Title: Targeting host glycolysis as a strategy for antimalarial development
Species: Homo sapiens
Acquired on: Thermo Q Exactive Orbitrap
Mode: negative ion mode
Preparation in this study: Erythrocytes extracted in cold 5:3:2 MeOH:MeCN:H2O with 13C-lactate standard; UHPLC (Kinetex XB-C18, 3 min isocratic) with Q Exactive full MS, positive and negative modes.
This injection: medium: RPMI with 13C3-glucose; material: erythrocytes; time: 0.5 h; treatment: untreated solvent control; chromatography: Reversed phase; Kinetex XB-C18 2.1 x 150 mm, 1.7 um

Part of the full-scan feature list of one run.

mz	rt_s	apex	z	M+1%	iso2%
83.023	97	1.2e6	-	-	-
85.003	97	7.6e5	-	-	-
75.007	97	6.8e5	-	-	-
359.015	97	3.9e4	-	-	-
373.209	97	2.3e4	-	-	-
217.020	97	1.7e4	-	-	-
184.985	97	1.4e4	-	-	-
317.004	97	1.4e4	-	-	-
334.977	97	1.2e4	-	-	-
134.924	97	1.2e4	-	-	-
74.023	98	2.5e5	-	-	-
201.017	98	1.3e4	-	-	-
215.004	98	1.2e4	-	-	-
189.979	98	1.1e4	-	-	-
156.998	98	2.9e4	-	-	-
68.013	100	1.4e6	-	-	-
83.023	101	1.1e6	-	-	-
96.968	101	8.1e5	-	-	-
85.003	101	7.6e5	-	-	-
75.007	101	7.1e5	-	-	-
98.023	101	6.3e5	-	-	-
314.980	101	1.1e4	-	-	-
161.912	101	1.1e4	-	-	-
60.016	101	1.5e6	-	-	-
68.013	102	1.4e6	-	-	-
194.937	102	1.2e4	-	-	-
178.050	103	2.5e4	-	-	-
72.991	104	4.2e5	-	-	-
137.045	104	1.2e4	-	-	-
60.016	105	1.5e6	-	-	-
136.050	105	9.5e4	-	-	-
83.023	105	1.3e6	-	-	-
254.959	105	2.0e4	-	-	-
150.947	106	1.1e4	-	-	-
219.007	107	1.3e4	-	-	-
174.946	107	1.3e4	-	-	-
61.019	108	1.8e4	-	-	-
165.066	109	1.2e4	-	-	-
60.987	111	1.1e4	-	-	-
60.016	112	1.3e6	-	-	-
138.055	112	1.4e5	1	7	-
202.029	112	2.5e4	-	-	-
182.045	112	1.1e4	-	-	-
83.023	112	1.2e6	-	-	-
68.013	113	1.4e6	-	-	-
256.995	113	1.9e4	-	-	-
60.016	114	1.9e6	1	1	-
136.050	114	1.1e5	-	-	-
134.895	114	1.7e4	-	-	-
169.024	114	1.1e4	-	-	-
232.997	114	1.1e4	-	-	-
68.013	115	1.6e6	-	-	-
83.023	115	1.4e6	-	-	-
85.003	115	9.5e5	-	-	-
75.007	115	8.5e5	-	-	-
65.997	115	3.4e5	-	-	-
74.023	115	3.0e5	-	-	-
426.022	115	2.6e4	-	-	-
161.011	115	1.5e4	-	-	-
328.058	115	1.3e4	-	-	-
108.027	115	1.1e4	-	-	-
189.979	115	1.1e4	-	-	-
83.023	116	1.1e6	-	-	-
91.029	120	1.1e5	-	-	-
136.050	120	9.5e4	-	-	-
74.023	121	2.5e5	-	-	-
60.016	122	1.6e6	-	-	-
152.045	123	6.7e4	-	-	-
83.023	124	1.3e6	-	-	-
190.053	124	1.6e4	-	-	-
60.016	126	1.4e6	-	-	-
68.013	126	1.5e6	-	-	-
60.016	128	1.5e6	-	-	-
83.023	128	1.1e6	-	-	-
74.023	130	2.6e5	-	-	-
136.050	130	9.7e4	-	-	-
60.016	131	1.6e6	-	-	-
68.013	131	1.5e6	-	-	-
75.007	131	8.2e5	-	-	-
147.967	131	1.1e4	-	-	-
60.016	133	1.3e6	-	-	-
91.029	133	1.1e5	-	-	-
85.003	136	9.6e5	-	-	-
74.023	136	2.6e5	-	-	-
136.050	136	9.8e4	-	-	-
68.013	137	1.4e6	-	-	-
83.023	138	1.2e6	-	-	-
237.974	138	1.1e4	-	-	-
60.016	139	1.5e6	-	-	-
68.013	140	1.5e6	-	-	-
83.023	140	1.4e6	-	-	-
85.003	140	9.5e5	-	-	-
75.007	140	8.4e5	-	-	-
98.023	140	8.0e5	-	-	-
72.991	140	4.8e5	-	-	-
96.968	140	4.8e5	-	-	-
92.024	140	2.8e5	-	-	-
74.023	140	2.6e5	-	-	-
125.034	140	1.7e5	-	-	-
136.050	141	1.1e5	-	-	-
60.018	142	2.8e4	-	-	-
74.023	143	2.6e5	-	-	-
165.074	144	6.8e4	-	-	-
60.016	146	1.5e6	-	-	-
98.023	147	7.3e5	-	-	-
196.061	147	1.4e4	-	-	-
147.044	148	3.4e4	-	-	-
246.074	149	1.6e4	-	-	-
68.013	150	1.3e6	-	-	-
83.023	150	1.2e6	-	-	-
164.070	151	6.6e5	-	-	-
136.050	151	9.8e4	-	-	-
68.013	152	1.4e6	-	-	-
83.023	153	1.2e6	-	-	-
60.018	153	2.5e4	-	-	-
74.023	157	2.5e5	-	-	-
136.050	157	9.6e4	-	-	-
68.013	158	1.4e6	-	-	-
75.007	158	7.8e5	-	-	-
98.023	158	7.0e5	-	-	-
96.968	158	3.6e5	-	-	-
83.023	159	1.2e6	-	-	-
74.023	161	2.5e5	-	-	-
60.016	164	1.4e6	1	1	-
75.007	164	8.0e5	-	-	-
68.013	166	1.6e6	-	-	-
60.016	166	1.5e6	1	1	-
98.023	166	7.7e5	-	-	-
74.023	166	2.8e5	-	-	-
136.050	166	1.1e5	1	8	-
185.056	167	1.1e4	-	-	-
60.016	170	1.6e6	-	-	-
83.023	170	1.1e6	-	-	-
60.016	171	1.6e6	-	-	-
83.023	171	1.3e6	-	-	-
85.003	171	8.4e5	-	-	-
68.013	172	1.5e6	-	-	-
74.023	172	2.4e5	-	-	-
60.016	173	1.2e6	-	-	-
83.023	177	1.2e6	-	-	-
68.013	180	1.5e6	-	-	-
83.023	180	1.3e6	-	-	-
85.003	180	8.9e5	-	-	-
75.007	180	8.1e5	-	-	-
